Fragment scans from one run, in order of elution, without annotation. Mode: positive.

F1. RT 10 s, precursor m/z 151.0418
pk 73.0473 29 | pk 81.0707 36 | pk 91.0580 30 | pk 95.0859 41 | pk 100.9360 69 | pk 105.0708 29 | pk 109.0654 31 | pk 109.1017 32 | pk 123.0807 56 | pk 151.0409 100

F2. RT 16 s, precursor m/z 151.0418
pk 67.0548 27 | pk 75.0444 28 | pk 91.0579 45 | pk 93.0548 38 | pk 95.0858 61 | pk 100.9361 65 | pk 109.0648 32 | pk 109.0861 24 | pk 109.1012 31 | pk 151.0420 100

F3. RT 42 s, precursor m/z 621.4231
pk 74.0971 100 | pk 147.1856 12 | pk 183.1625 51 | pk 185.1597 14 | pk 216.8766 9 | pk 303.3354 3

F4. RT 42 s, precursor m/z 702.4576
pk 74.0971 100 | pk 147.1866 15 | pk 159.9219 4 | pk 183.1623 89 | pk 185.1603 17 | pk 220.8167 12 | pk 292.2293 6 | pk 364.3737 5 | pk 550.6772 5 | pk 594.5003 4

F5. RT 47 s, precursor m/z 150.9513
pk 61.0114 59 | pk 72.9379 16 | pk 73.0475 70 | pk 90.9484 8 | pk 91.0579 100 | pk 109.0153 11 | pk 120.9408 19 | pk 135.9275 12 | pk 138.9512 16 | pk 150.9514 17

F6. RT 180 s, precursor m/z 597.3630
pk 74.0971 100 | pk 82.9043 6 | pk 218.0701 23 | pk 221.7636 6 | pk 235.7782 7 | pk 303.3352 11 | pk 318.7131 6 | pk 371.2271 6 | pk 444.3193 8

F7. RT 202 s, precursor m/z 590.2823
pk 51.9635 5 | pk 71.9366 5 | pk 237.9650 6 | pk 303.3334 12 | pk 437.2355 100

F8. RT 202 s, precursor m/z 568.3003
pk 57.0706 11 | pk 59.9975 6 | pk 74.0971 100 | pk 89.0599 7 | pk 110.0906 6 | pk 217.1281 11 | pk 217.1540 25 | pk 251.2763 5 | pk 303.3416 9

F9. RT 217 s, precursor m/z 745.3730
pk 144.0809 30 | pk 212.1281 17 | pk 224.1282 3 | pk 355.2015 100

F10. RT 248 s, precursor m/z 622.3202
pk 58.0865 3 | pk 64.0657 4 | pk 88.0494 3 | pk 414.7423 4 | pk 431.2018 10 | pk 449.2126 8 | pk 562.2965 11 | pk 622.3192 100

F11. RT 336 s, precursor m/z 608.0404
pk 288.9784 6 | pk 299.0006 9 | pk 311.0000 92 | pk 312.9791 44 | pk 326.9949 100 | pk 330.9899 84 | pk 354.0027 4 | pk 354.9900 97 | pk 358.9829 8 | pk 396.0135 5

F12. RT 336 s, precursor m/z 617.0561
pk 307.0079 34 | pk 319.0088 4 | pk 335.0026 18 | pk 337.0190 20 | pk 352.0184 3 | pk 353.0139 100 | pk 362.9984 35 | pk 380.0136 2 | pk 381.0085 54 | pk 404.0244 3

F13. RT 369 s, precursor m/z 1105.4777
pk 303.1691 5 | pk 324.9958 6 | pk 348.1897 5 | pk 368.0371 100 | pk 374.1687 4 | pk 376.1842 12 | pk 409.0606 4 | pk 633.1705 8 | pk 676.2097 25 | pk 723.2795 4

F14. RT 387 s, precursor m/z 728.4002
pk 110.8818 5 | pk 220.0593 8 | pk 220.0811 11 | pk 292.2617 5 | pk 396.2266 5 | pk 418.8120 6 | pk 471.7224 6 | pk 543.2942 10 | pk 710.3831 16 | pk 728.4007 100

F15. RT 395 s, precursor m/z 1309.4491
pk 181.1336 33 | pk 209.1285 26 | pk 291.1702 100 | pk 301.0351 87 | pk 303.0316 75 | pk 383.0388 85 | pk 385.0369 72 | pk 426.0811 29 | pk 636.2191 39 | pk 638.2161 41

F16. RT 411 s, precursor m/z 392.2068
pk 57.0706 9 | pk 69.0342 8 | pk 74.0970 100 | pk 165.0546 16 | pk 181.0495 24 | pk 251.0917 13 | pk 319.1170 19

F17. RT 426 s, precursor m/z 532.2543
pk 74.0970 72 | pk 179.0698 10 | pk 181.0495 77 | pk 203.0703 100 | pk 207.0661 7 | pk 217.9487 27 | pk 245.0802 30 | pk 303.3187 9 | pk 365.1385 16 | pk 381.1324 12

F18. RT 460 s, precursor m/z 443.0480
pk 58.0658 4 | pk 72.8866 4 | pk 74.0972 5 | pk 90.9772 100 | pk 101.0279 4 | pk 241.3038 4 | pk 266.2041 4 | pk 303.3223 5 | pk 375.0610 59

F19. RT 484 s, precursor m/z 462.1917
pk 57.0705 12 | pk 74.0971 100 | pk 107.0496 21 | pk 175.9665 2 | pk 218.9368 11 | pk 255.0652 97 | pk 303.3321 3 | pk 389.1021 76 | pk 389.1571 5

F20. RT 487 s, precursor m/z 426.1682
pk 57.0707 12 | pk 74.0970 100 | pk 255.0417 53 | pk 303.3199 11 | pk 335.0677 6 | pk 340.7134 4 | pk 353.0779 17

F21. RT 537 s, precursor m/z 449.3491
pk 57.0706 11 | pk 74.0970 96 | pk 130.1450 2 | pk 209.1280 3 | pk 292.2015 3 | pk 293.1867 4 | pk 302.1860 7 | pk 376.2593 100 | pk 449.3452 2

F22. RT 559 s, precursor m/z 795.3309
pk 294.1433 10 | pk 363.1618 5 | pk 391.1954 15 | pk 413.1769 6 | pk 460.2151 8 | pk 474.1993 12 | pk 584.2846 20 | pk 630.2904 12 | pk 727.3428 100 | pk 749.3167 6

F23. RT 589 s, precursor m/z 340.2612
pk 57.0706 13 | pk 74.0970 100 | pk 98.9846 43 | pk 155.0470 4 | pk 211.1096 2

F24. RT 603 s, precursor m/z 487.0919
pk 222.2750 4 | pk 298.0373 5 | pk 487.0926 100

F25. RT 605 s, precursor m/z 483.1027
pk 90.9772 100 | pk 112.0933 4 | pk 113.8737 4 | pk 133.0870 5 | pk 217.9030 15 | pk 217.9284 10 | pk 285.9872 4 | pk 303.3193 7 | pk 303.3533 5 | pk 415.1147 41

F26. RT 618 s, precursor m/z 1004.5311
pk 174.0503 15 | pk 209.0421 11 | pk 213.0373 12 | pk 214.0450 16 | pk 345.2036 12 | pk 397.2350 29 | pk 409.2346 27 | pk 429.2610 24 | pk 636.3118 20 | pk 936.5443 100

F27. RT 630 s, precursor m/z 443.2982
pk 74.0972 59 | pk 90.9775 100 | pk 303.3196 42 | pk 385.2931 51

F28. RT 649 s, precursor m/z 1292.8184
pk 136.0873 4 | pk 216.9101 6 | pk 575.3887 4 | pk 646.4198 4 | pk 1084.7479 11 | pk 1112.7407 22 | pk 1134.7241 37 | pk 1196.8262 5 | pk 1206.8247 7 | pk 1224.8312 100

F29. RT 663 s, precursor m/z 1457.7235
pk 303.3254 3 | pk 429.2628 2 | pk 447.2719 11 | pk 465.2848 8 | pk 487.3024 4 | pk 567.3656 3 | pk 585.3765 3 | pk 643.3843 3 | pk 661.3928 40 | pk 679.4032 100

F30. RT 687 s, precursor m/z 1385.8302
pk 461.2872 11 | pk 479.2978 9 | pk 501.3186 4 | pk 581.3811 4 | pk 599.3923 3 | pk 657.3965 3 | pk 675.4077 42 | pk 693.4179 100

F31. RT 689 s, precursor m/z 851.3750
pk 87.9677 4 | pk 134.8312 5 | pk 181.0694 4 | pk 218.1960 17 | pk 303.3202 4 | pk 697.3846 5 | pk 715.3994 100 | pk 737.3752 11

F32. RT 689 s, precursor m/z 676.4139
pk 121.8487 6 | pk 154.0638 6 | pk 181.2000 7 | pk 266.8204 6 | pk 443.2712 8 | pk 444.2798 15 | pk 462.2890 15 | pk 484.3076 9 | pk 658.3978 12 | pk 676.4105 100

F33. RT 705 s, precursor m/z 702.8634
pk 64.9781 2 | pk 89.0600 3 | pk 90.9771 68 | pk 158.9642 61 | pk 226.9515 100 | pk 294.9398 3 | pk 362.9265 5

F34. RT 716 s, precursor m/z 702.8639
pk 90.9772 66 | pk 158.9642 60 | pk 226.9516 100 | pk 294.9390 2 | pk 303.3172 2 | pk 362.9269 6

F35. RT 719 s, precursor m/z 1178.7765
pk 90.9771 22 | pk 158.9642 33 | pk 226.9515 100 | pk 264.2415 2 | pk 294.9381 6 | pk 362.9261 32 | pk 430.9128 35 | pk 498.8990 9 | pk 566.8879 6 | pk 707.2853 3

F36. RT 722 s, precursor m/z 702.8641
pk 90.9772 74 | pk 158.9642 62 | pk 226.9516 100 | pk 294.9378 3 | pk 362.9261 5

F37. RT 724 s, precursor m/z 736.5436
pk 57.0705 12 | pk 64.9781 9 | pk 74.0971 100 | pk 90.9770 13 | pk 158.9640 6 | pk 226.9510 11 | pk 303.3156 11 | pk 349.1352 5 | pk 439.2041 8 | pk 495.2653 12

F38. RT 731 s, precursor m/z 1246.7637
pk 90.9773 21 | pk 158.9642 32 | pk 226.9515 100 | pk 294.9401 4 | pk 303.3022 4 | pk 303.3408 6 | pk 362.9259 31 | pk 430.9142 35 | pk 498.9023 10 | pk 566.8905 6

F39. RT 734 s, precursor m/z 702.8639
pk 90.9771 67 | pk 158.9642 56 | pk 226.9515 100 | pk 362.9254 6

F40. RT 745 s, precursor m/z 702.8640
pk 90.9772 66 | pk 158.9642 62 | pk 226.9516 100 | pk 294.9402 2 | pk 362.9257 6

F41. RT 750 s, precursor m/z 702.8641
pk 90.9772 73 | pk 158.9642 64 | pk 218.2274 2 | pk 226.9516 100 | pk 294.9401 3 | pk 362.9259 6

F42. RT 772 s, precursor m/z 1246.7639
pk 90.9772 24 | pk 158.9642 37 | pk 226.9517 100 | pk 294.9383 5 | pk 303.3332 6 | pk 362.9262 30 | pk 430.9143 31 | pk 498.9016 10 | pk 566.8910 6 | pk 634.8732 2

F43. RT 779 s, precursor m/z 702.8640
pk 90.9771 73 | pk 158.9642 63 | pk 226.9516 100 | pk 294.9386 3 | pk 303.3243 2 | pk 362.9258 6

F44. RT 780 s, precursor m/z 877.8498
pk 62.9825 7 | pk 90.9772 44 | pk 129.9879 64 | pk 158.9643 52 | pk 197.9752 19 | pk 198.9579 6 | pk 226.9515 92 | pk 265.9623 100 | pk 362.9250 8 | pk 401.9375 18

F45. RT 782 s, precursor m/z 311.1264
pk 58.9186 3 | pk 69.9924 3 | pk 104.0449 3 | pk 115.0092 3 | pk 142.9386 100 | pk 175.0344 21 | pk 303.3144 10 | pk 311.1263 49

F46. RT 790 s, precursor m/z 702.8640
pk 90.9772 69 | pk 158.9642 60 | pk 226.9516 100 | pk 294.9391 3 | pk 362.9263 5

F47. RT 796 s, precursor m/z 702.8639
pk 90.9772 71 | pk 158.9642 65 | pk 226.9516 100 | pk 294.9379 2 | pk 362.9258 5

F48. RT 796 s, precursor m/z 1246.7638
pk 90.9772 21 | pk 158.9642 33 | pk 226.9516 100 | pk 294.9397 6 | pk 303.3175 5 | pk 362.9262 31 | pk 430.9138 33 | pk 498.9008 11 | pk 566.8885 6 | pk 634.8760 3

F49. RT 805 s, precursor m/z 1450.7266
pk 158.9642 27 | pk 226.9515 100 | pk 294.9399 6 | pk 362.9265 34 | pk 430.9139 39 | pk 498.9013 17 | pk 566.8894 15 | pk 634.8738 6 | pk 702.8589 5

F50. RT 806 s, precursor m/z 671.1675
pk 51.9107 4 | pk 62.9824 6 | pk 198.9651 27 | pk 242.9547 14 | pk 311.0904 17 | pk 355.0798 29 | pk 399.1792 12 | pk 467.2051 100

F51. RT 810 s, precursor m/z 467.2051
pk 51.9103 4 | pk 62.9824 25 | pk 198.9648 78 | pk 224.9440 3 | pk 242.9547 33 | pk 311.0899 42 | pk 355.0797 67 | pk 467.2051 100

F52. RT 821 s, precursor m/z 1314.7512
pk 90.9772 18 | pk 158.9642 31 | pk 226.9516 100 | pk 294.9387 6 | pk 303.3275 3 | pk 362.9261 29 | pk 430.9143 36 | pk 498.9008 11 | pk 566.8884 9 | pk 634.8737 3

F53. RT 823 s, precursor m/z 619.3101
pk 142.9391 4 | pk 154.8218 1 | pk 195.0609 1 | pk 239.0869 3 | pk 265.1043 2 | pk 287.1465 1 | pk 303.3234 3 | pk 499.3609 21 | pk 539.3558 2 | pk 619.3111 100

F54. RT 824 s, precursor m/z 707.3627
pk 142.9386 3 | pk 303.3356 6 | pk 499.3577 2 | pk 505.1222 2 | pk 587.4139 20 | pk 635.4609 2 | pk 641.7798 2 | pk 707.3634 100

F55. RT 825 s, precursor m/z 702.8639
pk 90.9772 69 | pk 158.9642 60 | pk 217.8011 2 | pk 226.9516 100 | pk 294.9388 2 | pk 362.9268 6

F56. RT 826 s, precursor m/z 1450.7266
pk 158.9642 28 | pk 226.9517 100 | pk 294.9395 6 | pk 303.3146 4 | pk 362.9265 31 | pk 430.9141 34 | pk 498.9027 16 | pk 566.8911 12 | pk 634.8726 6 | pk 702.8598 6

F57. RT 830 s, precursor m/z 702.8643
pk 90.9772 78 | pk 158.9642 67 | pk 226.9516 100 | pk 294.9381 3 | pk 362.9256 6

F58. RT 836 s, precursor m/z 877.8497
pk 87.0590 5 | pk 90.9771 57 | pk 129.9877 59 | pk 158.9642 51 | pk 197.9749 17 | pk 226.9516 87 | pk 265.9627 100 | pk 362.9231 9 | pk 401.9358 17

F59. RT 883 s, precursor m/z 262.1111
pk 61.0145 4 | pk 73.0475 52 | pk 91.0579 60 | pk 161.0823 8 | pk 161.1393 5 | pk 221.0856 10 | pk 221.1398 6 | pk 239.0951 100

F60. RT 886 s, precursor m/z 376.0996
pk 85.8891 6 | pk 266.9997 9 | pk 269.0147 100 | pk 271.0298 25 | pk 283.0304 6 | pk 285.0088 31 | pk 287.0253 10

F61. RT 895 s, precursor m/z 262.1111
pk 73.0474 47 | pk 91.0579 52 | pk 114.0738 5 | pk 157.8724 3 | pk 221.0848 11 | pk 239.0951 100

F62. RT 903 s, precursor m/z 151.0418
pk 67.0296 61 | pk 68.0330 79 | pk 69.0577 96 | pk 82.0529 54 | pk 95.0857 94 | pk 100.9356 54 | pk 109.1012 47 | pk 110.0795 71 | pk 123.0793 60 | pk 151.0417 100

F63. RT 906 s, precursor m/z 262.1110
pk 73.0474 40 | pk 91.0578 49 | pk 103.1282 3 | pk 221.0841 10 | pk 223.0629 4 | pk 239.0951 100

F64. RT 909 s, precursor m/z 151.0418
pk 68.0330 65 | pk 69.0579 73 | pk 81.0705 47 | pk 82.0532 52 | pk 95.0860 60 | pk 100.9359 53 | pk 109.0650 59 | pk 109.1012 53 | pk 110.0796 63 | pk 151.0412 100

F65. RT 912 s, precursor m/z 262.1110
pk 61.0406 3 | pk 73.0473 42 | pk 91.0579 49 | pk 221.0839 12 | pk 239.0671 4 | pk 239.0947 100

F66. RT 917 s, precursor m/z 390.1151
pk 53.0162 2 | pk 204.1372 3 | pk 266.9990 4 | pk 267.0341 4 | pk 269.0149 7 | pk 283.0309 100 | pk 285.0110 6 | pk 285.0460 62 | pk 301.0434 6

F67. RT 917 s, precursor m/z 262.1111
pk 69.0776 3 | pk 73.0474 48 | pk 91.0579 48 | pk 114.0731 4 | pk 115.9174 3 | pk 185.9875 3 | pk 221.0848 9 | pk 223.1168 3 | pk 239.0948 100 | pk 259.0469 3

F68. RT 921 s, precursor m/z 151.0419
pk 67.0299 44 | pk 68.0332 40 | pk 69.0580 100 | pk 82.0534 47 | pk 93.0548 43 | pk 95.0861 78 | pk 100.9362 55 | pk 109.1015 42 | pk 110.0800 98 | pk 151.0425 76

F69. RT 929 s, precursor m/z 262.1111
pk 73.0475 44 | pk 91.0580 53 | pk 116.0535 3 | pk 180.1835 3 | pk 221.0849 11 | pk 239.0952 100

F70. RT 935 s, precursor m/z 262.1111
pk 73.0475 48 | pk 85.8894 3 | pk 91.0579 44 | pk 220.1179 3 | pk 221.0847 15 | pk 239.0952 100

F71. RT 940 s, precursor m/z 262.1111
pk 73.0475 50 | pk 91.0579 52 | pk 116.0529 3 | pk 221.0848 10 | pk 239.0950 100

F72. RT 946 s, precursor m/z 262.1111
pk 73.0475 42 | pk 91.0579 47 | pk 108.8674 3 | pk 114.0736 3 | pk 116.0529 3 | pk 126.0918 3 | pk 138.8902 3 | pk 221.0851 13 | pk 239.0951 100 | pk 239.1232 4

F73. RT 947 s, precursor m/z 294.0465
pk 52.0520 5 | pk 76.0423 7 | pk 94.9513 7 | pk 266.9993 8 | pk 269.0146 100 | pk 271.0304 26 | pk 284.0257 17 | pk 285.0095 42 | pk 294.0454 22

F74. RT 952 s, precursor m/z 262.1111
pk 73.0474 48 | pk 91.0579 52 | pk 160.8674 2 | pk 198.9045 3 | pk 221.0847 10 | pk 239.0952 100

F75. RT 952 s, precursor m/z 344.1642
pk 55.8931 7 | pk 73.0476 31 | pk 91.0579 34 | pk 95.0334 6 | pk 210.8291 6 | pk 221.0840 12 | pk 239.0948 100 | pk 286.0094 14 | pk 302.0506 7

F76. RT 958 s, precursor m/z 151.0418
pk 69.0454 33 | pk 69.0582 55 | pk 73.0475 57 | pk 75.0441 41 | pk 81.0703 32 | pk 95.0859 52 | pk 100.9360 75 | pk 110.0797 57 | pk 123.0800 54 | pk 151.0416 100

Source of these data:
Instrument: Q Exactive HF
Preparation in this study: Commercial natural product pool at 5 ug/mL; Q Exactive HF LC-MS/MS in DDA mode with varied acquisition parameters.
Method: DDA, apex trigger off
Material: commercial natural products pool
Dose: 5 ug/mL
Dataset: LC-MS/MS DDA Method Optimization Natural Products
Accession: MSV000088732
